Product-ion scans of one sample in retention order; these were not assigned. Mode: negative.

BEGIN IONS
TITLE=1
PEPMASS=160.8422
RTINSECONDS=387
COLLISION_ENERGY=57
160.8422 100
160.8826 2
160.8106 1
160.7960 1
END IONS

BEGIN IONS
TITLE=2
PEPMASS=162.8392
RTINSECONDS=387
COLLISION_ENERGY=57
162.8392 100
61.9885 1
END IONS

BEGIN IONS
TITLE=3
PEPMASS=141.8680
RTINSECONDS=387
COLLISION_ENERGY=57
141.8681 100
54.1788 7
55.7624 7
58.9713 7
126.7040 7
139.2241 6
75.5149 6
77.8567 6
END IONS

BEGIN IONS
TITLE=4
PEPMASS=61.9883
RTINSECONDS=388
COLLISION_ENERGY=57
61.9883 100
END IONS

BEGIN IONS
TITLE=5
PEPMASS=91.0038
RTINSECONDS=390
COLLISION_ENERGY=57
79.6051 100
50.4623 82
69.6392 77
67.5770 74
END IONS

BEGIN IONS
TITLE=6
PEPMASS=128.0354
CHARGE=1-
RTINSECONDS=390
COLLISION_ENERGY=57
128.0353 100
82.0300 4
END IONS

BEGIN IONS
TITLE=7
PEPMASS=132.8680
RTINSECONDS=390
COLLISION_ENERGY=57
132.8679 100
132.8981 2
132.8442 2
133.0672 1
END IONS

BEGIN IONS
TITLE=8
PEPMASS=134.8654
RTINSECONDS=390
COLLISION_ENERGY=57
134.8654 100
134.8941 2
134.8412 2
END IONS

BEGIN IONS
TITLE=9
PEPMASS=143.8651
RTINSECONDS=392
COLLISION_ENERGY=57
143.8652 100
70.9634 11
END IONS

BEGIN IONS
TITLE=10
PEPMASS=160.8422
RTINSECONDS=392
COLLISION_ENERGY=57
160.8422 100
160.8767 1
160.7985 1
END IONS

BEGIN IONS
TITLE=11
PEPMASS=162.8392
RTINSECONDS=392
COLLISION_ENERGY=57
162.8392 100
162.8718 2
162.7981 1
END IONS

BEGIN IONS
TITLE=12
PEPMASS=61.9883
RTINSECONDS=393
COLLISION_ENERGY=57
61.9883 100
END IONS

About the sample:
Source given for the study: Eggerthella lenta
Mass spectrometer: Thermo Q Exactive HF hybrid Orbitrap
This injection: sample: HR_2243_TP3i_1; strain: 2243; time: 44
Project: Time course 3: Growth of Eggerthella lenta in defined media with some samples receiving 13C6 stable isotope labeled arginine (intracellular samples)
